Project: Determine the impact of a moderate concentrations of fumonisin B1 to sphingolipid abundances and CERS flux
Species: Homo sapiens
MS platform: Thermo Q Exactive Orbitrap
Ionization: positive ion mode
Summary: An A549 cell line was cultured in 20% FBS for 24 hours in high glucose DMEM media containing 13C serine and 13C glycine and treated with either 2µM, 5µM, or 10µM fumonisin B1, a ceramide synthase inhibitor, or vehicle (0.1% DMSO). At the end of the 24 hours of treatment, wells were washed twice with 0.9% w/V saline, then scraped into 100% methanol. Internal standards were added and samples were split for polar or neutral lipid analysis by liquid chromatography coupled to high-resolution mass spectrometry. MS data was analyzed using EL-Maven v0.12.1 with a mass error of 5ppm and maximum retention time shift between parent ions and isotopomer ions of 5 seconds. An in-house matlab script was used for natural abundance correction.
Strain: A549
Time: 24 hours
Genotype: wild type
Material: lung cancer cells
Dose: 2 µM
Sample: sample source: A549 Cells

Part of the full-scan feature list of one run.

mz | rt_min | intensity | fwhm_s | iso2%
1632.122 | 11.36 | 3.7e5 | 4 | -
368.388 | 11.36 | 3.3e5 | 3 | -
1496.137 | 11.36 | 3.2e5 | 3 | -
503.107 | 11.36 | 1.4e6 | 5 | -
1708.159 | 11.36 | 1.4e6 | 3 | -
736.584 | 11.36 | 9.9e5 | 4 | -
704.523 | 11.36 | 9.1e5 | 10 | -
715.547 | 11.36 | 7.6e5 | 8 | -
837.534 | 11.36 | 4.7e5 | 6 | -
1605.103 | 11.37 | 5.7e5 | 4 | -
872.770 | 11.37 | 4.7e5 | 3 | -
1551.122 | 11.37 | 3.9e5 | 3 | -
1498.144 | 11.37 | 3.2e5 | 4 | -
577.519 | 11.38 | 1.9e6 | 12 | -
1513.104 | 11.38 | 1.6e6 | 6 | -
1275.094 | 11.38 | 1.4e6 | 5 | -
773.353 | 11.38 | 1.2e6 | 4 | -
1484.910 | 11.38 | 9.8e5 | 7 | -
922.785 | 11.38 | 6.2e5 | 4 | -
1562.112 | 11.38 | 6.1e5 | 13 | -
355.294 | 11.38 | 4.2e5 | 5 | -
503.431 | 11.38 | 4.2e5 | 10 | -
714.542 | 11.39 | 1.7e6 | 6 | -
542.541 | 11.39 | 1.2e6 | 6 | -
937.577 | 11.39 | 1.2e6 | 5 | -
724.321 | 11.39 | 1.1e6 | 4 | -
1621.125 | 11.39 | 7.2e5 | 9 | -
797.580 | 11.39 | 7.2e5 | 10 | -
831.524 | 11.39 | 6.7e5 | 3 | -
1548.103 | 11.39 | 5.9e5 | 5 | -
1612.132 | 11.39 | 5.1e5 | 4 | -
696.496 | 11.40 | 1.4e6 | 4 | -
625.551 | 11.40 | 1.1e6 | 4 | -
737.640 | 11.40 | 1.1e6 | 4 | -
1557.084 | 11.40 | 7.0e5 | 3 | -
686.556 | 11.40 | 5.9e5 | 4 | -
702.507 | 11.40 | 5.3e5 | 8 | -
788.559 | 11.40 | 5.1e5 | 5 | -
718.565 | 11.40 | 5.0e5 | 6 | -
504.107 | 11.40 | 3.7e5 | 5 | -
1522.107 | 11.41 | 2.0e6 | 7 | 63
1512.100 | 11.41 | 1.5e6 | 8 | -
754.252 | 11.41 | 1.1e6 | 4 | -
489.415 | 11.41 | 7.6e5 | 8 | -
744.317 | 11.41 | 6.8e5 | 4 | -
1470.193 | 11.41 | 6.2e5 | 3 | -
1435.121 | 11.41 | 4.9e5 | 8 | -
404.388 | 11.42 | 8.2e5 | 4 | -
663.454 | 11.42 | 5.6e5 | 9 | -
760.340 | 11.42 | 1.3e6 | 5 | -
792.328 | 11.42 | 1.3e6 | 4 | -
744.045 | 11.42 | 1.2e6 | 5 | -
842.581 | 11.42 | 8.0e5 | 4 | -
1441.095 | 11.42 | 7.4e5 | 6 | -
836.538 | 11.42 | 5.6e5 | 4 | -
772.515 | 11.42 | 4.6e5 | 5 | -
519.514 | 11.42 | 3.9e5 | 4 | -
521.529 | 11.43 | 1.8e6 | 5 | -
717.563 | 11.43 | 1.7e6 | 7 | -
1496.069 | 11.43 | 1.7e6 | 6 | 84
903.596 | 11.43 | 1.4e6 | 4 | -
702.543 | 11.43 | 1.3e6 | 9 | -
538.556 | 11.43 | 9.1e5 | 3 | -
624.506 | 11.43 | 8.2e5 | 5 | -
804.328 | 11.43 | 8.0e5 | 3 | -
840.575 | 11.43 | 7.5e5 | 6 | -
1549.113 | 11.43 | 7.4e5 | 10 | -
830.522 | 11.43 | 6.2e5 | 5 | -
827.710 | 11.43 | 5.8e5 | 5 | -
913.577 | 11.43 | 4.5e5 | 5 | -
778.574 | 11.43 | 4.3e5 | 4 | -
1477.103 | 11.44 | 1.5e6 | 6 | -
1458.924 | 11.44 | 1.4e6 | 3 | -
1483.906 | 11.44 | 1.2e6 | 7 | -
728.577 | 11.44 | 1.0e6 | 4 | -
1547.098 | 11.44 | 8.8e5 | 8 | -
1460.931 | 11.44 | 7.4e5 | 3 | -
1647.139 | 11.44 | 6.4e5 | 14 | -
776.559 | 11.44 | 5.3e5 | 5 | -
1440.895 | 11.45 | 1.3e6 | 5 | 69
1635.142 | 11.45 | 8.3e5 | 6 | -
925.578 | 11.45 | 5.7e5 | 3 | -
608.597 | 11.45 | 4.3e5 | 5 | -
794.262 | 11.46 | 2.0e6 | 9 | -
1109.318 | 11.46 | 1.0e6 | 5 | -
1623.141 | 11.46 | 8.8e5 | 5 | -
712.489 | 11.46 | 8.4e5 | 7 | -
695.462 | 11.46 | 6.9e5 | 7 | -
1484.070 | 11.46 | 5.5e5 | 4 | -
623.386 | 11.46 | 5.3e5 | 5 | -
591.571 | 11.46 | 4.4e5 | 8 | -
1486.082 | 11.47 | 1.6e6 | 7 | -
727.574 | 11.47 | 1.4e6 | 5 | -
1457.922 | 11.47 | 1.2e6 | 4 | -
729.579 | 11.47 | 1.2e6 | 3 | -
891.596 | 11.47 | 8.3e5 | 8 | -
790.607 | 11.47 | 7.2e5 | 8 | -
1482.905 | 11.48 | 1.6e6 | 5 | -
1488.892 | 11.48 | 1.1e6 | 5 | 68
746.512 | 11.48 | 5.3e5 | 5 | -
531.462 | 11.48 | 4.4e5 | 5 | -
831.524 | 11.48 | 3.7e5 | 2 | -
752.523 | 11.49 | 1.1e6 | 8 | -
1625.150 | 11.49 | 5.6e5 | 3 | -
1485.075 | 11.49 | 5.3e5 | 3 | -
771.513 | 11.49 | 1.6e6 | 9 | -
811.288 | 11.49 | 1.2e6 | 8 | -
1237.815 | 11.49 | 9.3e5 | 5 | 60
831.586 | 11.49 | 7.5e5 | 5 | -
762.600 | 11.49 | 4.1e5 | 3 | -
796.261 | 11.50 | 1.4e6 | 4 | -
752.559 | 11.50 | 1.1e6 | 10 | -
757.330 | 11.50 | 5.3e5 | 4 | -
1551.132 | 11.51 | 1.3e6 | 5 | -
772.300 | 11.51 | 6.3e5 | 3 | -
816.575 | 11.52 | 1.5e6 | 7 | -
1263.831 | 11.52 | 1.5e6 | 4 | 73
1612.133 | 11.52 | 1.1e6 | 4 | -
1577.141 | 11.52 | 6.7e5 | 7 | -
523.600 | 11.52 | 6.0e5 | 9 | -
760.339 | 11.53 | 8.3e5 | 5 | -
1448.068 | 11.54 | 2.0e6 | 4 | 79
1552.133 | 11.54 | 1.5e6 | 7 | -
522.597 | 11.54 | 1.1e6 | 6 | -
768.268 | 11.54 | 6.9e5 | 5 | -
841.567 | 11.54 | 6.5e5 | 6 | -
731.543 | 11.54 | 5.4e5 | 7 | -
1454.108 | 11.55 | 1.1e6 | 10 | -
797.528 | 11.55 | 1.0e6 | 10 | -
619.566 | 11.55 | 6.9e5 | 8 | -
843.308 | 11.55 | 5.1e5 | 6 | -
743.540 | 11.56 | 1.5e6 | 4 | -
1470.908 | 11.56 | 1.0e6 | 4 | -
663.417 | 11.56 | 1.5e6 | 5 | -
1546.082 | 11.56 | 1.1e6 | 4 | -
1601.141 | 11.56 | 5.4e5 | 4 | -
371.315 | 11.56 | 4.5e5 | 8 | -
577.509 | 11.56 | 4.2e5 | 7 | -
721.477 | 11.56 | 3.7e5 | 4 | -
321.173 | 11.56 | 2.6e5 | 3 | -
738.504 | 11.57 | 1.7e6 | 8 | -
820.525 | 11.58 | 1.7e6 | 5 | -
586.438 | 11.58 | 1.2e6 | 4 | -
1562.113 | 11.58 | 9.9e5 | 6 | -
786.503 | 11.58 | 8.4e5 | 5 | -
712.524 | 11.58 | 6.8e5 | 5 | -
569.300 | 11.58 | 6.2e5 | 11 | -
698.265 | 11.58 | 5.8e5 | 4 | -
338.340 | 11.58 | 2.2e5 | 4 | -
1547.087 | 11.59 | 1.4e6 | 5 | -
1454.060 | 11.59 | 1.0e6 | 7 | -
773.354 | 11.59 | 6.6e5 | 4 | -
757.331 | 11.59 | 6.5e5 | 5 | -
735.656 | 11.59 | 4.5e5 | 4 | -
775.313 | 11.59 | 4.0e5 | 3 | -
782.063 | 11.59 | 3.7e5 | 4 | -
1448.108 | 11.60 | 9.4e5 | 5 | -
1520.146 | 11.60 | 9.0e5 | 6 | -
1319.611 | 11.60 | 8.7e5 | 3 | -
466.535 | 11.60 | 8.5e5 | 5 | -
753.562 | 11.60 | 8.3e5 | 10 | -
1472.109 | 11.60 | 8.2e5 | 3 | -
731.425 | 11.60 | 8.0e5 | 7 | -
509.504 | 11.60 | 7.7e5 | 4 | -
1440.034 | 11.60 | 7.7e5 | 3 | -
763.583 | 11.60 | 4.3e5 | 4 | -
1341.591 | 11.61 | 6.5e5 | 3 | -
359.258 | 11.61 | 4.6e5 | 4 | -
744.494 | 11.62 | 2.0e6 | 6 | -
788.296 | 11.62 | 1.4e6 | 4 | -
1472.069 | 11.62 | 9.5e5 | 5 | -
788.556 | 11.62 | 8.0e5 | 3 | -
1445.022 | 11.62 | 6.4e5 | 2 | -
1450.121 | 11.63 | 1.8e6 | 4 | 30
714.542 | 11.63 | 1.4e6 | 9 | -
842.304 | 11.63 | 1.3e6 | 13 | -
1456.038 | 11.63 | 1.0e6 | 4 | 94
1438.029 | 11.63 | 9.1e5 | 5 | -
1572.100 | 11.63 | 6.2e5 | 6 | -
521.529 | 11.63 | 3.8e5 | 4 | -
821.588 | 11.63 | 1.6e6 | 17 | -
1524.139 | 11.63 | 8.6e5 | 6 | -
859.331 | 11.63 | 7.4e5 | 12 | -
739.509 | 11.63 | 6.2e5 | 8 | -
870.541 | 11.63 | 4.6e5 | 2 | -
1573.104 | 11.64 | 1.0e6 | 4 | -
1481.037 | 11.64 | 8.1e5 | 6 | -
1468.921 | 11.64 | 6.0e5 | 5 | -
648.497 | 11.64 | 4.7e5 | 4 | -
731.578 | 11.64 | 3.8e5 | 8 | -
1548.098 | 11.65 | 1.7e6 | 6 | -
1578.146 | 11.65 | 1.4e6 | 6 | -
754.575 | 11.65 | 1.3e6 | 6 | -
1468.075 | 11.65 | 1.0e6 | 4 | 55
1438.122 | 11.65 | 6.7e5 | 5 | -
1463.087 | 11.65 | 6.2e5 | 6 | -
817.572 | 11.65 | 3.2e5 | 3 | -
1640.164 | 11.66 | 1.3e6 | 7 | -
917.612 | 11.66 | 9.1e5 | 5 | -
1471.938 | 11.66 | 6.0e5 | 3 | -
